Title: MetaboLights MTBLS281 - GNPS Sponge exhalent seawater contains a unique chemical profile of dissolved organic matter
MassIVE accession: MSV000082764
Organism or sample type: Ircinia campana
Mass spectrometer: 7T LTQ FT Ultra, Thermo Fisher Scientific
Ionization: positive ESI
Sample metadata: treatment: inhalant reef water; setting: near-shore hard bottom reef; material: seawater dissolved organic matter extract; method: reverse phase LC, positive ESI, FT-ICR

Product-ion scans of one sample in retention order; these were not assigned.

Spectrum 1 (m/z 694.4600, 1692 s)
{[677.3962, 7]; [676.2740, 8]; [675.6921, 4]; [663.3253, 19]; [659.3073, 3]; [591.6043, 5]; [567.7128, 3]; [537.2864, 4]; [523.6293, 3]; [506.3361, 98]; [505.2437, 100]; [484.4808, 5]; [438.2912, 37]; [437.1956, 69]; [424.2089, 3]; [361.0903, 3]; [250.1368, 3]; [249.1759, 12]; [228.0871, 2]; [227.1648, 7]; [212.2285, 3]; [211.1664, 8]}

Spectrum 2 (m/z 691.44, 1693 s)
{[674.2286, 10]; [673.4959, 62]; [672.8395, 42]; [661.2171, 9]; [655.1677, 17]; [648.2062, 15]; [647.1401, 20]; [633.1757, 13]; [631.3645, 22]; [605.7857, 10]; [579.4351, 11]; [553.5865, 12]; [517.1786, 10]; [505.3096, 100]; [504.3216, 11]; [503.3121, 83]; [446.5487, 11]; [435.2146, 67]; [395.2248, 14]; [360.3728, 12]; [306.7590, 13]; [209.1524, 28]}

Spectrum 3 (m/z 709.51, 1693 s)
{[692.3391, 8]; [691.3620, 12]; [665.2725, 3]; [664.3049, 100]; [663.3678, 10]; [651.2675, 3]; [648.4336, 3]; [619.3183, 4]; [608.0580, 6]; [535.3281, 4]; [403.3344, 2]; [377.3518, 3]; [346.3251, 2]; [228.8468, 3]}

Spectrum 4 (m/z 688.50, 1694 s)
{[671.2703, 27]; [670.7153, 100]; [669.7106, 10]; [656.2449, 6]; [653.6049, 28]; [652.9853, 21]; [652.2194, 6]; [644.6939, 11]; [643.0114, 8]; [642.2394, 4]; [628.3845, 7]; [626.2782, 7]; [590.7651, 6]; [588.2754, 6]; [558.3497, 4]; [535.1868, 7]; [483.3006, 20]; [415.2124, 22]; [397.2028, 41]; [370.0596, 4]; [351.3404, 6]; [272.1467, 4]}

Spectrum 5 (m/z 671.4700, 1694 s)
{[654.3749, 17]; [653.3507, 100]; [652.3298, 42]; [635.4285, 18]; [627.4713, 51]; [626.7432, 25]; [625.4569, 47]; [613.4750, 41]; [584.9831, 18]; [575.2578, 14]; [551.3394, 28]; [543.0946, 13]; [542.3241, 17]; [525.3367, 28]; [520.1801, 14]; [505.4169, 17]; [483.3773, 37]; [451.8691, 15]; [415.2025, 15]; [397.1524, 46]; [349.3576, 13]; [306.1140, 14]}

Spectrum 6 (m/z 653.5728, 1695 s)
{[637.1589, 37]; [636.3046, 100]; [619.4130, 14]; [611.2534, 32]; [610.4216, 16]; [597.1206, 20]; [579.6941, 36]; [508.6835, 20]; [481.4706, 17]; [401.2414, 33]; [389.2726, 20]; [384.4045, 13]; [383.3225, 43]; [373.0957, 15]; [369.1553, 18]; [367.2368, 13]; [354.0862, 16]; [333.1703, 30]; [285.0507, 21]; [244.1288, 22]; [215.2557, 16]; [200.9534, 20]}

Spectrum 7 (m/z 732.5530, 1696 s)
{[714.2886, 100]; [704.3610, 26]; [696.2327, 37]; [688.4485, 31]; [686.2361, 38]; [672.3865, 30]; [660.4081, 35]; [602.2791, 26]; [559.1556, 21]; [516.4537, 70]; [496.3235, 24]; [488.3505, 24]; [471.1694, 42]; [425.1176, 37]; [411.7660, 24]; [409.2904, 41]; [403.0447, 26]; [392.0471, 28]; [379.8463, 26]; [366.0476, 31]; [346.2472, 21]; [343.3114, 29]}

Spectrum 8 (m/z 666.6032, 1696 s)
{[649.3483, 38]; [648.7936, 20]; [648.1787, 100]; [637.4802, 10]; [631.3295, 12]; [630.4637, 14]; [623.4171, 30]; [622.3207, 25]; [610.1436, 49]; [609.1501, 28]; [603.5610, 16]; [602.2902, 11]; [554.3199, 27]; [553.1394, 14]; [539.3749, 16]; [521.2086, 19]; [519.1394, 10]; [479.0633, 11]; [381.1501, 18]; [352.0767, 10]; [328.1425, 11]; [246.1147, 17]}

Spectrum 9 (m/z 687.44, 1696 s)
{[669.2452, 100]; [668.4618, 93]; [664.1749, 12]; [657.5766, 14]; [651.2807, 17]; [644.2686, 40]; [641.3802, 39]; [637.2557, 16]; [628.4152, 14]; [559.2002, 14]; [553.3945, 14]; [536.6206, 16]; [525.4705, 15]; [519.3892, 11]; [513.4877, 11]; [454.2811, 14]; [443.1781, 12]; [383.0569, 13]; [379.1819, 12]; [356.2635, 22]; [355.1717, 16]; [338.0109, 12]}

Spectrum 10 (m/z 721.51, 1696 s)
{[704.1503, 7]; [703.4435, 100]; [691.1516, 11]; [677.2844, 29]; [675.4104, 29]; [661.6778, 10]; [660.3124, 7]; [653.7897, 7]; [647.4628, 7]; [575.2759, 14]; [563.3726, 7]; [533.5400, 11]; [499.2863, 7]; [465.2419, 10]; [464.3678, 14]; [453.4121, 7]; [442.1953, 10]; [437.3179, 8]; [390.3482, 8]; [385.1627, 10]; [369.2398, 9]; [289.9487, 7]}

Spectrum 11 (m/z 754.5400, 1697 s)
{[737.3651, 6]; [736.3605, 15]; [711.3637, 3]; [710.6479, 3]; [700.0204, 3]; [696.4705, 4]; [695.3267, 100]; [686.0858, 3]; [678.5581, 2]; [663.2595, 3]; [618.1946, 3]; [613.5770, 3]; [605.0177, 3]; [576.9716, 3]; [571.4974, 18]; [564.5612, 5]; [535.2272, 3]; [500.3530, 3]; [482.4867, 3]; [451.0600, 3]; [391.3443, 3]; [312.2576, 3]}

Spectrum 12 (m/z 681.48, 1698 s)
{[664.1987, 48]; [663.2731, 100]; [662.4340, 10]; [653.3392, 11]; [649.1428, 8]; [645.5588, 22]; [645.0560, 27]; [637.0626, 27]; [635.3708, 14]; [623.3226, 11]; [617.3771, 8]; [613.4069, 8]; [607.0475, 13]; [535.5582, 10]; [523.3042, 12]; [515.3192, 9]; [409.3658, 10]; [400.2883, 12]; [384.9839, 9]; [359.1898, 8]; [349.2187, 9]; [333.2898, 9]}

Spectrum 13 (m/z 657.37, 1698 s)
{[640.0811, 40]; [639.4131, 100]; [638.6443, 52]; [629.3372, 31]; [621.2888, 21]; [613.4619, 53]; [600.9548, 21]; [599.3737, 53]; [597.3689, 21]; [589.0829, 18]; [583.3418, 17]; [559.3460, 20]; [548.4030, 20]; [524.9125, 19]; [507.2151, 27]; [497.2819, 25]; [468.0691, 23]; [460.4378, 35]; [436.1767, 28]; [331.2000, 24]; [319.3492, 25]; [267.1704, 21]}

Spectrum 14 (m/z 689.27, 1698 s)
{[679.6235, 11]; [672.4657, 17]; [671.0694, 100]; [670.0237, 14]; [660.1415, 12]; [653.2227, 30]; [645.3041, 24]; [644.5566, 16]; [631.8528, 9]; [626.9802, 12]; [619.5624, 10]; [615.1609, 9]; [609.1189, 7]; [556.3570, 8]; [532.4662, 9]; [483.4324, 15]; [438.4744, 8]; [415.1904, 27]; [397.1544, 11]; [384.7082, 9]; [359.4389, 7]; [333.0840, 7]}

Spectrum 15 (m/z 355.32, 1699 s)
{[338.1799, 3]; [337.1566, 6]; [332.0873, 17]; [331.0941, 27]; [314.1952, 63]; [313.1985, 100]; [296.2352, 6]; [295.2592, 8]; [128.9198, 3]}

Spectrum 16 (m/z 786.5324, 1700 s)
{[768.5159, 13]; [767.6149, 5]; [749.8019, 2]; [699.2681, 3]; [688.6600, 4]; [663.3610, 100]; [645.2600, 2]; [607.2867, 12]; [471.4151, 2]}

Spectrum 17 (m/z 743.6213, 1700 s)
{[725.4270, 100]; [715.4168, 64]; [708.1459, 19]; [699.0540, 34]; [697.7253, 37]; [687.3060, 27]; [684.9969, 67]; [683.4017, 21]; [671.4058, 28]; [667.4109, 32]; [664.3593, 29]; [662.7927, 21]; [648.0636, 19]; [615.3853, 23]; [609.7830, 41]; [575.3672, 25]; [441.3002, 20]; [409.1741, 19]; [388.1535, 20]; [387.2834, 20]; [351.0392, 22]; [347.2968, 19]}

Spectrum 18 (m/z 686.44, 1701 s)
{[686.4430, 79]; [668.1979, 100]; [667.3273, 16]; [645.1284, 9]; [641.4354, 20]; [640.6329, 65]; [630.5822, 8]; [627.2757, 8]; [625.3450, 11]; [622.8990, 14]; [606.4247, 10]; [602.5558, 8]; [595.6799, 14]; [588.1987, 9]; [558.3984, 17]; [526.3214, 12]; [525.2072, 8]; [480.4790, 14]; [403.2018, 15]; [389.2247, 15]; [299.1965, 9]; [272.2591, 19]}

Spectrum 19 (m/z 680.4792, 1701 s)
{[663.4263, 44]; [662.7191, 27]; [662.1352, 100]; [637.9153, 10]; [636.9586, 13]; [636.2919, 52]; [621.3661, 13]; [620.4988, 31]; [619.0928, 12]; [608.3260, 11]; [607.6157, 12]; [568.3824, 10]; [547.3943, 10]; [541.0462, 11]; [536.1208, 9]; [526.3143, 13]; [521.2594, 9]; [505.5289, 15]; [491.3806, 14]; [476.9375, 11]; [471.3091, 9]; [351.1567, 10]}

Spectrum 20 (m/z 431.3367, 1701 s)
{[414.1176, 16]; [413.2737, 100]; [404.3373, 3]; [403.2307, 5]; [395.0513, 5]; [389.0282, 3]; [388.0960, 7]; [387.1411, 6]; [386.2686, 5]; [385.2119, 7]; [373.1569, 3]; [372.2095, 5]; [371.2741, 3]; [369.0757, 3]; [343.3231, 2]; [335.2204, 4]; [317.1426, 3]; [301.1287, 2]; [271.2203, 2]; [260.1306, 2]; [256.1441, 2]; [179.1004, 2]}

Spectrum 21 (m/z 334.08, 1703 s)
{[316.9847, 16]; [316.1584, 100]; [315.1800, 34]; [306.1430, 25]; [305.1267, 13]; [302.2135, 7]; [298.0067, 7]; [292.1913, 8]; [291.0314, 6]; [290.1574, 21]; [289.0391, 23]; [288.0761, 19]; [287.1604, 7]; [276.2307, 6]; [275.1685, 13]; [274.2360, 10]; [273.1947, 8]; [272.0929, 20]; [271.1656, 10]; [256.0770, 7]; [236.2161, 6]}

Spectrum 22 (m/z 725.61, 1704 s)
{[716.5392, 20]; [707.2852, 41]; [693.4493, 12]; [690.3705, 13]; [683.2278, 13]; [681.3543, 10]; [679.1108, 12]; [665.2258, 10]; [664.4650, 8]; [661.5247, 11]; [595.3961, 10]; [549.1876, 13]; [473.3126, 9]; [472.1006, 9]; [449.0790, 36]; [445.2339, 22]; [431.0514, 100]; [395.2766, 10]; [353.2141, 8]; [348.0313, 14]; [323.1785, 9]; [227.1285, 10]}

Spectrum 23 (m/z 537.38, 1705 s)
{[520.0752, 26]; [519.2510, 100]; [518.5806, 40]; [510.3877, 25]; [509.3080, 19]; [508.1472, 10]; [507.3301, 10]; [502.2629, 11]; [501.0104, 13]; [494.2468, 12]; [493.2570, 39]; [491.1542, 9]; [489.3221, 10]; [479.3533, 13]; [478.0705, 19]; [427.2029, 10]; [421.3849, 12]; [413.3723, 15]; [395.2572, 12]; [365.1989, 11]; [341.3016, 9]; [197.0666, 29]}

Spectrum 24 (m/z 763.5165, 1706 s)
{[745.4395, 82]; [744.9321, 100]; [733.6176, 29]; [727.1983, 39]; [720.3581, 42]; [719.4146, 43]; [717.1448, 48]; [703.2569, 24]; [664.4785, 85]; [662.3536, 69]; [646.3900, 31]; [607.4415, 27]; [589.5707, 35]; [575.3314, 44]; [507.3678, 50]; [503.1467, 28]; [474.3110, 30]; [473.1399, 24]; [440.4261, 25]; [388.6666, 54]; [312.2434, 22]; [281.0442, 25]}

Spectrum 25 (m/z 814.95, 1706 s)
{[797.4901, 33]; [796.7708, 77]; [796.1383, 100]; [780.6335, 17]; [778.6489, 33]; [769.9590, 33]; [756.5051, 19]; [754.7459, 57]; [752.1516, 23]; [730.6174, 17]; [730.0800, 24]; [694.4824, 16]; [639.3912, 19]; [638.1675, 20]; [636.8450, 17]; [605.2485, 39]; [565.0500, 20]; [510.8808, 24]; [495.2327, 18]; [465.3826, 20]; [421.0261, 28]; [392.3183, 26]}

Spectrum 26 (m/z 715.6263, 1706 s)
{[706.8942, 19]; [700.9680, 11]; [698.1141, 27]; [697.3021, 100]; [671.3928, 22]; [670.6501, 23]; [669.6238, 11]; [658.8051, 17]; [657.5313, 32]; [656.2974, 17]; [652.3893, 11]; [631.0702, 14]; [599.4208, 12]; [596.4890, 21]; [595.4933, 46]; [497.4691, 12]; [421.4199, 23]; [420.3288, 16]; [393.3315, 14]; [383.2568, 11]; [352.2718, 13]; [318.1699, 16]}

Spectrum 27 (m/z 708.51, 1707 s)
{[690.1517, 2]; [663.8746, 3]; [663.2590, 100]; [607.4514, 12]}

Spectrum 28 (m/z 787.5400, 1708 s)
{[769.0872, 7]; [761.2580, 3]; [757.0569, 7]; [752.4591, 5]; [745.4929, 4]; [743.2977, 5]; [741.2204, 4]; [706.8497, 8]; [664.4313, 100]; [663.4611, 18]; [650.9366, 3]; [643.4380, 3]; [608.2355, 21]; [607.2811, 7]; [559.5571, 4]; [548.9734, 4]; [511.1330, 4]; [499.3492, 4]; [437.2556, 3]; [424.0302, 3]; [401.2731, 5]; [314.3048, 4]}

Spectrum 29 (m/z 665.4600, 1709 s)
{[648.3786, 4]; [647.6215, 2]; [646.9879, 10]; [638.2899, 4]; [621.2970, 4]; [609.2911, 100]; [608.7256, 22]; [608.1855, 72]; [607.1646, 7]; [553.2503, 29]; [552.3173, 30]; [551.3254, 6]; [549.2050, 2]; [497.2915, 4]; [496.2172, 6]}

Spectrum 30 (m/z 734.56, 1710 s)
{[719.1812, 17]; [717.0670, 22]; [716.2914, 100]; [715.4295, 14]; [706.1676, 17]; [698.7321, 14]; [690.3852, 16]; [687.8130, 13]; [672.9431, 17]; [662.3982, 24]; [654.3649, 23]; [635.7002, 14]; [618.3511, 19]; [609.1667, 17]; [522.5594, 13]; [492.4260, 13]; [438.3042, 17]; [427.2265, 16]; [413.0743, 22]; [410.6759, 16]; [374.2482, 15]; [230.1317, 14]}

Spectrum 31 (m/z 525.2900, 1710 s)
{[515.2955, 9]; [508.1622, 62]; [507.1593, 100]; [506.3366, 39]; [494.2155, 11]; [493.3039, 11]; [489.4792, 8]; [488.9789, 14]; [482.0541, 21]; [481.2944, 57]; [480.4323, 24]; [466.2052, 16]; [465.2905, 10]; [463.3116, 17]; [462.2255, 7]; [457.2831, 13]; [451.2448, 17]; [357.1953, 8]; [335.2607, 9]; [314.9828, 11]; [295.3092, 8]; [287.8454, 8]}

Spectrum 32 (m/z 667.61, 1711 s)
{[650.5175, 33]; [649.9058, 19]; [649.1384, 100]; [640.3310, 20]; [632.3868, 23]; [631.2253, 13]; [625.9745, 14]; [623.3324, 57]; [611.3126, 18]; [607.3697, 20]; [605.1150, 22]; [603.2505, 23]; [593.9006, 13]; [579.7610, 15]; [568.4880, 13]; [565.3959, 14]; [539.8860, 21]; [491.0882, 13]; [447.2678, 15]; [401.2056, 14]; [375.3411, 15]; [367.7792, 13]}

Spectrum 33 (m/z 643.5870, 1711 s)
{[627.3943, 25]; [626.4200, 100]; [625.6302, 94]; [625.1002, 81]; [615.1667, 54]; [600.2450, 19]; [599.3445, 45]; [598.6039, 35]; [597.2524, 29]; [585.2209, 33]; [584.3431, 21]; [582.0840, 19]; [581.4669, 58]; [498.3623, 19]; [491.1396, 19]; [481.5092, 18]; [469.3449, 24]; [457.2968, 22]; [407.2715, 24]; [395.1324, 22]; [387.1597, 28]; [364.4196, 25]}

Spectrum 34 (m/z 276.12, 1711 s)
{[261.0468, 8]; [259.0342, 12]; [258.1283, 100]; [257.0726, 14]; [248.0819, 26]; [247.0609, 10]; [246.0266, 7]; [244.7673, 7]; [239.9955, 7]; [234.0249, 11]; [232.1257, 25]; [231.1141, 10]; [230.1051, 14]; [218.0913, 8]; [217.0127, 12]; [216.0511, 22]; [215.0552, 10]; [214.1496, 7]; [204.1107, 6]; [202.0637, 9]; [191.1830, 8]; [190.0905, 11]}

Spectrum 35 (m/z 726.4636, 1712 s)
{[708.3060, 21]; [684.1937, 4]; [683.3039, 5]; [682.5781, 10]; [657.6776, 4]; [595.4716, 4]; [568.2522, 4]; [528.2288, 5]; [489.3741, 10]; [473.3372, 10]; [472.1939, 4]; [450.3114, 6]; [449.1294, 12]; [432.1045, 14]; [431.0473, 100]; [368.2364, 4]; [360.4461, 6]; [350.0571, 4]; [342.2284, 6]; [329.2737, 4]; [255.1777, 4]; [221.0833, 7]}

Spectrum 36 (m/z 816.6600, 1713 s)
{[798.4825, 74]; [788.4641, 13]; [774.3408, 100]; [773.4672, 15]; [770.3944, 36]; [758.3884, 99]; [757.4511, 35]; [747.7474, 14]; [739.3154, 11]; [734.2665, 27]; [726.5084, 16]; [520.1753, 12]; [516.0106, 11]; [515.3203, 13]; [502.0595, 13]; [492.0348, 20]; [483.3947, 12]; [469.2817, 16]; [430.3467, 18]; [399.4103, 19]; [375.0308, 17]; [269.0434, 19]}

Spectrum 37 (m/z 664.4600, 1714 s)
{[608.3028, 100]; [607.2618, 91]; [552.2289, 38]; [551.1734, 33]; [496.2491, 3]; [495.1790, 2]}

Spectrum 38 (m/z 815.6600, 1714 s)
{[799.1235, 23]; [797.4195, 22]; [778.8904, 22]; [775.5841, 13]; [774.8207, 13]; [773.3754, 26]; [771.3871, 14]; [769.2186, 21]; [757.2721, 100]; [752.1892, 15]; [725.2455, 21]; [699.4707, 9]; [655.5503, 12]; [612.1439, 10]; [521.0176, 8]; [499.2439, 10]; [481.0029, 11]; [410.9998, 11]; [372.9718, 9]; [349.2997, 14]; [344.3922, 13]; [332.2714, 24]}

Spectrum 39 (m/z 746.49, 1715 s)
{[728.5433, 22]; [727.5665, 3]; [718.5766, 7]; [717.4058, 5]; [710.5940, 4]; [709.9344, 8]; [703.5121, 4]; [702.6606, 3]; [689.2354, 4]; [676.2759, 4]; [670.2142, 4]; [663.3171, 100]; [638.1530, 4]; [603.4207, 5]; [570.0541, 4]; [512.1163, 4]; [493.0564, 4]; [480.1236, 4]; [456.2249, 4]; [393.1146, 5]; [339.3135, 3]; [308.1241, 3]}

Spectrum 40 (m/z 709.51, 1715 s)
{[692.3261, 4]; [691.4460, 5]; [679.4252, 2]; [665.2844, 3]; [664.2877, 100]; [663.4384, 13]; [649.4500, 2]; [611.0429, 3]; [608.2257, 10]; [607.0469, 3]}

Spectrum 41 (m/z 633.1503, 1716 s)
{[615.3542, 100]; [614.4938, 74]; [601.7130, 13]; [597.3777, 16]; [589.5417, 18]; [587.2251, 16]; [586.4081, 11]; [571.4774, 12]; [558.2260, 9]; [548.4103, 11]; [543.4011, 9]; [497.1930, 10]; [483.5711, 10]; [447.2882, 9]; [443.3658, 10]; [416.3447, 9]; [411.0561, 14]; [395.8381, 14]; [341.0478, 13]; [312.7823, 11]; [300.2668, 11]; [294.2101, 12]}

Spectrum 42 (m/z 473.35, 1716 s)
{[463.8263, 4]; [456.1956, 16]; [455.3012, 29]; [454.3663, 8]; [446.2333, 9]; [445.1620, 7]; [444.3564, 5]; [437.1396, 6]; [431.2060, 100]; [430.0879, 7]; [429.3859, 8]; [428.2814, 5]; [427.1955, 7]; [415.1411, 4]; [414.1331, 4]; [413.3140, 99]; [412.3340, 4]; [411.1591, 5]; [401.1536, 4]; [399.1670, 3]; [385.1259, 3]; [275.2018, 4]}

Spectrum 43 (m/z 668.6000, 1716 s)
{[651.2411, 29]; [650.3788, 100]; [639.2963, 29]; [633.6342, 30]; [632.3588, 34]; [630.1581, 18]; [624.3351, 77]; [623.3472, 23]; [621.9108, 25]; [606.1386, 75]; [586.1731, 23]; [581.3192, 34]; [544.3984, 24]; [514.4980, 16]; [505.3702, 16]; [503.0309, 17]; [498.2307, 17]; [487.3051, 20]; [481.5028, 17]; [388.2514, 18]; [347.1793, 18]; [310.3598, 16]}

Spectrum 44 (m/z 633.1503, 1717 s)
{[618.3002, 14]; [617.0552, 17]; [616.2380, 94]; [615.2845, 100]; [605.2812, 11]; [603.2936, 16]; [598.3258, 23]; [590.2075, 33]; [589.3485, 30]; [588.2136, 19]; [587.1484, 11]; [579.9024, 11]; [578.2547, 16]; [576.3266, 10]; [572.4253, 11]; [570.5115, 12]; [566.0948, 11]; [545.5425, 13]; [543.7876, 15]; [480.2249, 12]; [417.5011, 11]; [291.1815, 13]}

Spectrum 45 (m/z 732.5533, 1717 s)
{[715.2915, 16]; [714.3001, 100]; [701.5380, 18]; [697.4907, 21]; [691.1408, 15]; [689.3491, 10]; [688.6819, 10]; [687.5029, 46]; [685.9675, 28]; [679.7207, 17]; [676.5298, 20]; [674.5234, 39]; [669.4389, 11]; [664.2766, 48]; [558.1827, 16]; [475.9209, 11]; [433.3509, 16]; [388.2781, 15]; [383.0084, 11]; [369.2905, 11]; [353.8070, 11]; [317.9176, 10]}

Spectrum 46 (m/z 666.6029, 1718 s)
{[649.2613, 45]; [648.2741, 80]; [636.2025, 8]; [623.2750, 9]; [622.2607, 17]; [621.3188, 12]; [610.1805, 100]; [609.4250, 34]; [608.6817, 10]; [607.4716, 11]; [603.4258, 8]; [602.6297, 8]; [559.2440, 11]; [554.2771, 21]; [553.4661, 23]; [552.3388, 14]; [551.4332, 11]; [520.2158, 10]; [506.5291, 18]; [462.6926, 11]; [353.9571, 8]; [281.0172, 8]}

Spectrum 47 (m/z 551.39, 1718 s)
{[534.1336, 34]; [533.2245, 73]; [532.5419, 15]; [522.3279, 13]; [521.3408, 11]; [514.9738, 10]; [508.4521, 10]; [507.2711, 30]; [506.4277, 13]; [504.9554, 16]; [496.1024, 9]; [495.2472, 87]; [493.3837, 14]; [490.2550, 10]; [489.2580, 13]; [483.1829, 8]; [453.1190, 11]; [375.0511, 10]; [341.3032, 18]; [312.2404, 10]; [267.0773, 29]; [210.9386, 100]}

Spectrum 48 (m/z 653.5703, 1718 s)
{[637.2075, 67]; [636.1566, 100]; [625.2957, 13]; [624.4402, 17]; [618.3052, 10]; [610.2094, 32]; [595.2751, 10]; [594.4645, 18]; [592.2686, 28]; [582.4069, 16]; [577.9866, 13]; [526.9708, 14]; [524.0020, 9]; [515.2762, 21]; [508.9539, 17]; [499.9403, 17]; [448.1142, 9]; [431.1441, 17]; [401.4097, 18]; [384.3195, 41]; [383.1194, 35]; [361.1010, 15]}

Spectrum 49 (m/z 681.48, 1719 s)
{[672.1274, 19]; [664.3055, 60]; [663.2823, 100]; [654.1921, 20]; [653.3228, 31]; [649.4142, 19]; [639.2109, 17]; [638.3609, 23]; [637.2177, 25]; [635.2087, 43]; [623.6585, 26]; [619.4579, 19]; [567.3430, 35]; [561.1522, 17]; [535.1971, 16]; [521.2680, 40]; [434.0142, 29]; [415.4498, 17]; [375.1647, 16]; [283.0165, 29]; [277.1744, 16]; [252.2447, 19]}

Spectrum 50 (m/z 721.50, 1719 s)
{[703.4086, 100]; [693.1967, 25]; [691.0007, 33]; [685.4149, 16]; [676.8766, 44]; [675.2980, 48]; [661.4523, 66]; [651.1172, 17]; [650.3082, 20]; [639.0845, 17]; [593.0626, 19]; [579.3164, 28]; [552.2610, 19]; [546.3745, 16]; [533.3244, 29]; [527.4983, 18]; [483.3382, 19]; [453.1465, 20]; [443.3986, 24]; [439.2450, 24]; [437.3646, 18]; [316.2459, 22]}

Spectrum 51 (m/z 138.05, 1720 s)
{[138.0517, 100]; [130.1358, 2]; [121.0766, 5]; [119.8576, 4]; [110.9746, 5]; [110.0691, 14]; [109.1026, 3]; [108.1330, 1]; [96.8752, 19]; [96.0120, 10]; [94.8837, 4]; [92.9741, 4]; [84.0065, 2]; [82.9780, 1]; [67.9299, 2]}

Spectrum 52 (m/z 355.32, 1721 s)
{[338.1650, 2]; [337.1315, 5]; [332.0170, 15]; [331.0388, 25]; [314.1876, 46]; [313.1794, 100]; [296.1929, 4]; [295.1081, 8]; [128.9704, 2]}

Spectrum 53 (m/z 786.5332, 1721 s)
{[769.1437, 3]; [768.4174, 6]; [744.3834, 6]; [743.6083, 3]; [742.2349, 4]; [724.4076, 2]; [706.1074, 5]; [702.1863, 2]; [684.2388, 3]; [663.3352, 100]; [650.6320, 3]; [607.2374, 14]; [567.4664, 2]; [531.2120, 3]; [505.8535, 2]; [500.4661, 2]; [451.3358, 2]; [423.0977, 3]; [408.1480, 2]; [402.1925, 3]}

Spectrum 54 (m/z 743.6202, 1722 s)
{[727.5933, 14]; [726.2075, 22]; [725.2312, 100]; [699.5628, 12]; [697.9652, 21]; [685.3490, 16]; [683.4222, 10]; [681.1364, 12]; [650.3152, 9]; [640.0713, 14]; [623.2495, 9]; [613.3194, 17]; [606.3801, 11]; [597.5721, 14]; [571.7364, 11]; [566.4127, 15]; [561.3478, 9]; [551.5326, 10]; [539.5855, 9]; [489.3585, 9]; [431.3305, 16]; [358.8062, 12]}

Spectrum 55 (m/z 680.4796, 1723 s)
{[663.3878, 55]; [662.4456, 100]; [661.6851, 23]; [639.3641, 11]; [637.2804, 21]; [636.4673, 20]; [634.2291, 14]; [633.6340, 20]; [618.4665, 15]; [594.2479, 25]; [562.1318, 14]; [516.2480, 13]; [505.4326, 10]; [499.2183, 12]; [492.1963, 19]; [491.4879, 27]; [427.2440, 12]; [426.3970, 13]; [392.0114, 11]; [354.2020, 11]; [308.2127, 13]; [283.2126, 11]}

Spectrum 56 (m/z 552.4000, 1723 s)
{[535.2582, 65]; [534.1670, 100]; [533.4424, 22]; [525.1867, 14]; [524.2861, 26]; [517.1925, 14]; [509.2038, 26]; [508.1943, 21]; [507.4214, 36]; [506.3416, 15]; [496.4025, 14]; [495.5682, 26]; [493.3865, 18]; [491.1370, 19]; [479.3289, 15]; [381.3382, 14]; [379.2821, 18]; [377.2915, 14]; [341.1032, 17]; [268.1999, 16]; [267.1928, 36]; [211.0089, 95]}

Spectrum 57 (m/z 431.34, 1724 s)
{[415.2709, 2]; [414.0338, 14]; [413.2191, 100]; [404.1089, 4]; [403.3302, 3]; [401.1383, 3]; [396.0904, 4]; [395.2416, 3]; [390.1083, 5]; [389.2060, 5]; [388.3826, 7]; [387.3141, 7]; [386.3896, 3]; [385.1202, 6]; [373.0579, 4]; [372.2679, 3]; [371.1735, 4]; [367.1101, 3]; [362.9934, 4]; [347.0169, 2]; [178.9621, 2]; [136.9041, 2]}

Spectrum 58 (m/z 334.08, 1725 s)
{[317.1311, 21]; [316.1556, 100]; [315.3236, 46]; [306.2025, 24]; [305.1510, 12]; [297.9967, 7]; [292.1813, 8]; [290.1746, 12]; [289.3390, 12]; [288.1805, 32]; [287.3242, 14]; [276.1320, 11]; [275.1046, 12]; [274.0909, 15]; [273.2585, 8]; [272.0639, 12]; [261.1652, 6]; [259.9845, 6]; [206.0871, 6]}

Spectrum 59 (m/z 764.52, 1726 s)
{[746.3366, 100]; [733.7095, 23]; [720.9355, 18]; [664.2487, 12]; [634.3336, 22]; [633.7540, 12]; [616.6723, 12]; [602.3413, 14]; [599.7783, 22]; [574.0863, 18]; [502.3931, 11]; [501.0684, 12]; [495.3652, 19]; [482.4915, 18]; [480.5056, 12]; [476.2172, 11]; [466.4261, 11]; [415.0344, 15]; [413.2073, 11]; [386.2461, 11]; [368.3204, 14]; [355.0551, 13]}

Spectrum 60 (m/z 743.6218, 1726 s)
{[727.1921, 15]; [726.3181, 100]; [717.3843, 9]; [715.5018, 9]; [709.3849, 9]; [708.1252, 26]; [701.3533, 8]; [686.5266, 13]; [680.3125, 10]; [663.4722, 7]; [657.4730, 8]; [644.9048, 8]; [640.6281, 8]; [613.3478, 16]; [603.2278, 7]; [531.7052, 9]; [525.0298, 12]; [492.2185, 8]; [465.9226, 8]; [414.2824, 8]; [400.8326, 9]; [332.1713, 8]}

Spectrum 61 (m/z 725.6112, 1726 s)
{[707.2123, 13]; [689.6473, 6]; [682.9728, 9]; [681.1378, 8]; [665.3610, 6]; [664.4371, 4]; [659.4058, 4]; [593.6071, 5]; [579.2449, 6]; [515.0713, 4]; [490.2733, 5]; [489.2649, 5]; [473.2897, 14]; [472.1304, 4]; [449.2008, 7]; [445.3470, 14]; [434.1833, 4]; [431.6835, 4]; [431.0965, 100]; [370.1046, 4]; [365.2563, 7]; [360.9922, 5]}

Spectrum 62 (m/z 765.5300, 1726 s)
{[747.4284, 48]; [746.8976, 100]; [737.1484, 52]; [720.4434, 55]; [719.1219, 86]; [705.5033, 40]; [704.4027, 64]; [703.3875, 59]; [689.3722, 39]; [687.1579, 45]; [665.3315, 38]; [648.1579, 32]; [519.1877, 56]; [511.2997, 62]; [509.3549, 59]; [492.2311, 30]; [477.2469, 57]; [431.4742, 49]; [427.1815, 30]; [401.4625, 40]; [389.4286, 55]; [329.1424, 40]}

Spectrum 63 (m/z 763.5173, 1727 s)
{[763.5073, 65]; [746.2272, 67]; [745.4323, 100]; [735.0895, 28]; [734.4436, 65]; [726.9988, 99]; [720.5375, 44]; [703.8275, 28]; [699.4930, 30]; [667.4809, 36]; [663.4226, 33]; [635.3461, 41]; [613.3885, 30]; [607.4724, 23]; [589.5201, 34]; [531.3318, 30]; [519.5179, 52]; [475.2824, 31]; [474.4795, 29]; [418.3333, 30]; [359.2965, 46]; [281.3104, 22]}
